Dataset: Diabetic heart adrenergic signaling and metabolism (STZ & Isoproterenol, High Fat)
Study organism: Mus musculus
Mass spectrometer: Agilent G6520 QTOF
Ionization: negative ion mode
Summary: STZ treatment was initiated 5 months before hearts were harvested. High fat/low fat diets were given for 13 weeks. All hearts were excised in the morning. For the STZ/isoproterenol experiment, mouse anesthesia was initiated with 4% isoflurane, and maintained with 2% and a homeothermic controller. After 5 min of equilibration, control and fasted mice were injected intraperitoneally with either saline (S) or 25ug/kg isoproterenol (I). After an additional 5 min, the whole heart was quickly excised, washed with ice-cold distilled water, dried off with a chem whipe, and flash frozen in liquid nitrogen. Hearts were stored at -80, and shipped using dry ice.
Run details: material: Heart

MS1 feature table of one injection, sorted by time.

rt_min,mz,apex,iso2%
5.66,272.884,1.4e3,-
5.66,345.098,9.5e2,-
5.68,311.298,1.4e3,-
5.68,159.889,7.4e2,-
5.68,314.908,7.2e2,-
5.69,330.920,1.1e3,-
5.73,422.233,7.8e2,-
5.74,199.808,7.2e2,-
5.74,174.954,7.1e2,-
5.74,209.067,7.0e2,-
5.76,272.104,9.7e2,-
5.78,193.057,1.2e3,-
5.78,347.087,7.6e2,-
5.79,241.215,7.0e2,-
5.81,519.116,9.3e2,-
5.81,407.160,9.2e2,-
5.81,212.082,6.9e2,-
5.83,392.292,1.5e3,-
5.83,465.138,1.2e3,-
5.83,345.092,1.2e3,-
5.88,329.289,7.5e2,-
5.89,327.031,9.8e2,-
5.91,263.009,6.9e2,-
5.93,176.983,1.1e3,-
5.93,259.922,7.5e2,-
5.93,329.096,6.9e2,-
5.94,209.069,9.4e2,-
5.94,336.896,7.4e2,-
5.96,600.235,7.1e2,-
5.96,248.045,6.9e2,-
5.99,174.953,7.8e2,-
6.01,227.204,8.6e2,-
6.01,265.148,8.6e2,-
6.02,233.004,1.4e3,-
6.02,272.102,7.7e2,-
6.02,291.100,7.1e2,-
6.06,444.135,1.2e3,-
6.07,345.096,1.1e3,-
6.07,210.935,1.0e3,-
6.11,316.884,8.8e2,-
6.14,195.907,1.2e3,-
6.16,711.941,8.8e2,-
6.19,233.042,1.2e3,-
6.21,327.034,1.1e3,-
6.21,312.910,1.1e3,-
6.21,329.286,8.6e2,-
6.21,209.072,7.0e2,-
6.22,938.992,8.7e2,-
6.29,193.055,1.3e3,-
6.29,196.905,9.1e2,-
6.29,288.911,9.0e2,-
6.29,422.230,8.3e2,-
6.32,332.271,9.1e2,-
6.34,160.842,8.5e2,-
6.36,315.255,1.3e3,-
6.39,111.002,8.2e2,-
6.39,290.062,7.9e2,-
6.41,367.245,1.4e3,-
6.41,407.158,8.2e2,-
6.42,345.088,1.3e3,-
6.44,599.238,1.1e3,-
6.44,265.151,7.4e2,-
6.46,938.003,7.0e2,-
6.49,248.049,6.9e2,-
6.51,289.124,1.2e3,-
6.52,465.143,1.2e3,-
6.54,327.034,8.1e2,-
6.54,638.204,6.9e2,-
6.56,176.897,1.5e3,-
6.57,284.267,8.6e2,-
6.61,389.308,1.3e3,-
6.62,177.041,1.0e3,-
6.62,199.804,8.6e2,-
6.62,221.081,7.8e2,-
6.65,227.201,9.3e2,-
6.69,136.934,1.4e3,-
6.70,272.881,1.0e3,-
6.70,318.149,6.8e2,-
6.72,163.839,7.9e2,-
6.72,248.048,7.5e2,-
6.74,199.808,7.8e2,-
6.75,94.926,7.4e2,-
6.77,233.002,1.5e3,-
6.77,444.138,7.3e2,-
6.79,284.270,1.2e3,-
6.79,233.043,9.7e2,-
6.79,327.028,9.6e2,-
6.80,209.068,8.3e2,-
6.82,160.843,7.1e2,-
6.84,345.094,1.2e3,-
6.84,174.060,1.2e3,-
6.84,336.900,6.9e2,-
6.85,176.899,1.2e3,-
6.87,599.234,1.4e3,-
6.90,265.148,7.1e2,-
6.90,276.051,7.0e2,-
6.92,392.295,1.2e3,-
6.94,263.006,7.3e2,-
6.94,111.001,7.3e2,-
6.97,958.238,9.8e2,-
6.99,444.133,8.6e2,-
7.00,233.044,1.4e3,-
7.00,330.925,9.2e2,-
7.02,195.906,1.2e3,-
7.04,110.988,1.1e3,-
7.05,227.202,9.0e2,-
7.05,330.977,7.0e2,-
7.09,288.910,7.2e2,-
7.10,233.005,1.4e3,-
7.10,274.055,1.0e3,-
7.10,257.926,9.4e2,-
7.12,637.210,1.3e3,-
7.14,265.028,7.0e2,-
7.15,272.885,1.2e3,-
7.17,389.310,1.4e3,-
7.19,312.910,1.2e3,-
7.19,176.985,8.6e2,-
7.19,711.944,8.6e2,-
7.20,330.921,9.0e2,-
7.22,259.921,7.5e2,-
7.22,198.959,7.1e2,-
7.22,152.940,7.0e2,-
7.25,469.367,1.4e3,-
7.25,275.111,1.0e3,-
7.25,242.175,7.9e2,-
7.27,174.956,7.6e2,-
7.29,132.899,7.6e2,-
7.29,326.034,7.5e2,-
7.30,257.928,8.8e2,-
7.32,329.095,8.3e2,-
7.32,336.898,8.0e2,-
7.32,199.806,7.7e2,-
7.35,407.160,7.8e2,-
7.37,257.925,8.7e2,-
7.40,444.136,9.6e2,-
7.42,316.885,7.1e2,-
7.43,599.234,1.2e3,-
7.43,288.907,7.3e2,-
7.47,329.288,8.8e2,-
7.48,272.104,8.2e2,-
7.50,984.995,8.9e2,-
7.52,345.094,1.3e3,-
7.52,807.992,1.3e3,-
7.52,210.933,1.2e3,-
7.52,288.912,6.9e2,-
7.53,332.272,7.8e2,-
7.55,176.897,1.3e3,-
7.55,265.031,8.4e2,-
7.58,332.274,7.1e2,-
7.60,248.048,6.9e2,-
7.62,422.230,9.0e2,-
7.63,195.908,1.4e3,-
7.63,162.842,7.4e2,-
7.65,152.939,7.5e2,-
7.65,572.502,7.0e2,-
7.67,284.269,1.3e3,-
7.68,257.925,8.2e2,-
7.68,519.109,6.9e2,-
7.70,212.083,7.7e2,-
7.73,177.043,1.4e3,-
7.73,275.107,1.4e3,-
7.73,233.044,1.3e3,-
7.77,198.956,9.0e2,-
7.78,248.977,1.2e3,-
7.82,261.058,9.4e2,-
7.82,173.959,9.3e2,-
7.83,192.070,9.9e2,-
7.83,288.908,7.1e2,-
7.85,111.001,1.0e3,-
7.85,316.885,7.6e2,-
7.87,807.994,1.3e3,-
7.87,272.104,9.2e2,-
7.88,327.031,1.2e3,-
7.88,430.979,7.2e2,-
7.90,286.911,1.3e3,-
7.92,345.094,1.2e3,-
7.92,330.920,7.7e2,-
7.95,171.139,8.1e2,-
7.98,248.975,1.6e3,-
7.98,367.245,1.2e3,-
7.98,256.238,9.5e2,-
7.98,265.030,8.2e2,-
8.01,177.042,1.3e3,-
8.01,173.957,6.9e2,-
8.03,132.869,1.1e3,-
8.05,227.201,8.4e2,-
8.05,209.068,8.0e2,-
8.05,202.056,7.8e2,-
8.05,290.066,7.2e2,-
8.06,441.331,9.2e2,-
8.08,807.989,1.0e3,-
8.08,938.986,7.8e2,-
8.11,286.913,1.4e3,-
8.11,173.961,7.6e2,-
8.11,132.900,7.3e2,-
8.13,392.292,1.1e3,-
8.13,985.000,7.4e2,-
8.13,163.840,6.9e2,-
8.18,466.138,7.4e2,-
8.18,230.917,7.1e2,-
8.20,209.071,7.3e2,-
8.20,248.046,7.2e2,-
8.23,291.104,8.5e2,-
8.23,288.909,7.0e2,-
8.25,345.090,1.2e3,-
8.25,329.288,8.0e2,-
8.28,196.908,8.4e2,-
8.31,711.941,9.8e2,-
8.33,1122.019,8.7e2,-
8.33,422.231,7.8e2,-
8.33,1010.005,7.3e2,-
8.35,270.172,1.1e3,-
8.35,171.140,7.1e2,-
8.36,286.909,1.2e3,-
8.36,330.974,7.6e2,-
8.40,193.056,1.1e3,-
8.41,171.104,1.1e3,-
8.41,984.994,7.6e2,-
8.43,146.029,1.5e3,-
8.45,233.047,1.4e3,-
8.48,276.049,8.7e2,-
8.48,132.905,7.1e2,-
8.50,195.907,9.5e2,-
8.50,258.851,7.0e2,-
8.51,275.107,1.5e3,-
8.51,261.057,8.5e2,-
8.51,155.947,7.2e2,-
8.53,291.099,7.6e2,-
8.55,176.901,1.1e3,-
8.56,286.910,1.1e3,-
8.56,265.030,8.3e2,-
8.59,199.806,9.8e2,-
8.61,389.309,1.1e3,-
8.66,264.159,1.3e3,-
8.66,392.292,1.1e3,-
8.66,806.233,8.4e2,-
8.68,177.044,1.1e3,-
8.68,265.147,8.0e2,-
8.68,225.151,7.1e2,-
8.69,300.138,1.1e3,-
8.69,227.202,8.9e2,-
8.71,246.898,6.9e2,-
8.73,256.237,8.8e2,-
8.74,465.132,1.1e3,-
8.74,280.149,9.3e2,-
8.78,347.091,7.5e2,-
8.79,284.271,1.1e3,-
8.79,261.059,8.5e2,-
8.79,272.102,7.5e2,-
8.79,130.994,7.1e2,-
8.84,177.042,1.2e3,-
8.84,248.045,1.0e3,-
8.86,263.010,7.2e2,-
8.88,176.898,1.3e3,-
8.88,169.835,7.1e2,-
8.91,406.164,1.3e3,-
8.91,288.907,7.1e2,-
8.94,174.955,7.9e2,-
8.94,339.034,7.6e2,-
8.94,326.035,7.2e2,-
8.94,138.943,7.1e2,-
8.96,209.069,6.9e2,-
8.96,156.955,6.9e2,-
8.99,265.030,7.6e2,-
9.01,180.928,9.8e2,-
9.01,258.850,7.7e2,-
9.04,389.313,7.3e2,-
9.04,1005.011,7.2e2,-
9.04,1122.020,7.1e2,-
9.11,258.849,1.0e3,-
9.11,691.972,8.1e2,-
9.11,288.070,6.9e2,-
9.14,289.061,1.4e3,-
9.14,208.072,1.2e3,-
9.14,160.844,1.1e3,-
9.14,173.959,8.2e2,-
9.16,176.902,9.0e2,-
9.16,316.068,7.0e2,-
9.18,347.093,8.4e2,-
9.18,487.271,7.0e2,-
9.19,98.953,8.6e2,-
9.19,209.068,7.9e2,-
9.21,230.986,6.8e2,-
9.22,235.001,9.7e2,-
9.24,256.852,1.1e3,-
9.24,132.869,1.0e3,-
9.26,991.952,9.6e2,-
9.29,198.961,8.5e2,-
9.31,367.247,1.1e3,-
9.31,176.902,7.7e2,-
9.32,200.891,9.6e2,-
9.34,199.807,1.0e3,-
9.34,174.953,7.4e2,-
9.34,256.154,7.2e2,-
9.36,157.123,7.7e2,-
9.36,180.997,6.9e2,-
9.37,156.956,7.5e2,-
9.37,389.309,7.4e2,-
9.39,407.160,7.2e2,-
9.41,177.040,1.3e3,-
9.41,275.103,1.1e3,-
9.41,230.918,8.3e2,-
9.42,339.035,1.1e3,-
9.42,192.070,8.8e2,-
9.44,444.135,1.1e3,-
9.46,636.213,1.4e3,-
9.47,195.908,9.2e2,-
9.47,173.959,8.1e2,-
9.49,134.973,9.3e2,-
9.51,265.029,7.6e2,-
9.52,234.923,7.6e2,-
9.52,248.897,7.5e2,-
9.54,176.901,7.7e2,-
9.57,275.106,1.2e3,-
9.57,339.033,8.8e2,-
9.59,465.132,9.1e2,-
9.59,487.280,8.1e2,-
9.61,176.898,8.7e2,-
9.62,177.038,1.0e3,-
9.62,984.997,9.0e2,-
9.62,265.033,8.3e2,-
9.62,326.035,8.1e2,-
9.64,284.269,8.6e2,-
9.64,288.068,8.3e2,-
9.66,276.055,1.2e3,-
9.66,174.061,1.1e3,-
9.66,238.887,9.5e2,-
9.66,288.073,8.2e2,-
9.67,327.030,1.5e3,-
9.67,198.894,1.4e3,-
9.67,172.833,7.9e2,-
9.69,152.940,1.1e3,-
9.69,519.108,1.0e3,-
9.69,250.982,7.4e2,-
9.69,402.140,7.2e2,-
9.71,289.064,1.5e3,-
9.71,638.211,8.6e2,-
9.71,200.888,8.2e2,-
9.74,291.101,8.5e2,-
9.76,172.831,7.7e2,-
9.76,290.066,7.7e2,-
9.76,156.953,7.4e2,-
9.77,198.958,9.1e2,-
9.77,501.264,7.1e2,-
9.81,180.929,1.2e3,-
9.81,465.144,8.4e2,-
9.81,235.003,8.3e2,-
9.82,253.019,6.8e2,-
9.84,285.102,1.5e3,-
9.84,138.942,8.1e2,-
9.86,288.912,8.0e2,-
9.87,246.899,1.3e3,-
9.87,444.138,1.1e3,-
9.87,316.067,9.1e2,-
9.89,261.126,7.3e2,-
9.89,164.980,7.0e2,-
9.89,432.264,7.0e2,-
9.90,433.293,8.7e2,-
9.90,447.275,7.2e2,-
9.92,177.041,1.3e3,-
9.92,421.230,1.1e3,-
9.92,317.097,6.9e2,-
9.95,193.055,9.7e2,-
9.95,691.977,9.3e2,-
9.95,470.257,7.6e2,-
9.97,829.288,7.2e2,-
9.99,389.125,8.8e2,-
9.99,326.036,7.7e2,-
10.00,200.891,1.1e3,-
10.00,402.139,6.8e2,-
10.02,174.954,7.4e2,-
10.04,289.067,1.2e3,-
10.04,318.147,6.8e2,-
10.07,248.045,9.4e2,-
10.07,256.237,7.1e2,-
10.09,198.958,8.4e2,-
10.09,132.913,8.2e2,-
10.09,389.308,7.0e2,-
10.10,331.099,1.1e3,-
10.10,290.066,8.5e2,-
10.10,238.886,7.5e2,-
10.10,392.289,6.9e2,-
10.12,515.273,7.3e2,-
10.14,599.237,7.9e2,-
10.14,447.270,7.4e2,-
10.15,519.109,1.2e3,-
10.15,487.283,1.2e3,-
10.15,98.953,8.6e2,-
10.17,261.130,8.9e2,-
10.17,501.259,7.6e2,-
10.17,473.269,7.0e2,-
10.20,461.278,9.4e2,-
10.22,331.104,1.1e3,-
10.22,256.852,9.8e2,-
10.22,200.889,8.1e2,-
10.24,248.974,1.2e3,-
10.24,317.101,9.0e2,-
10.25,136.934,1.4e3,-
10.25,433.295,1.0e3,-
10.27,316.068,8.3e2,-
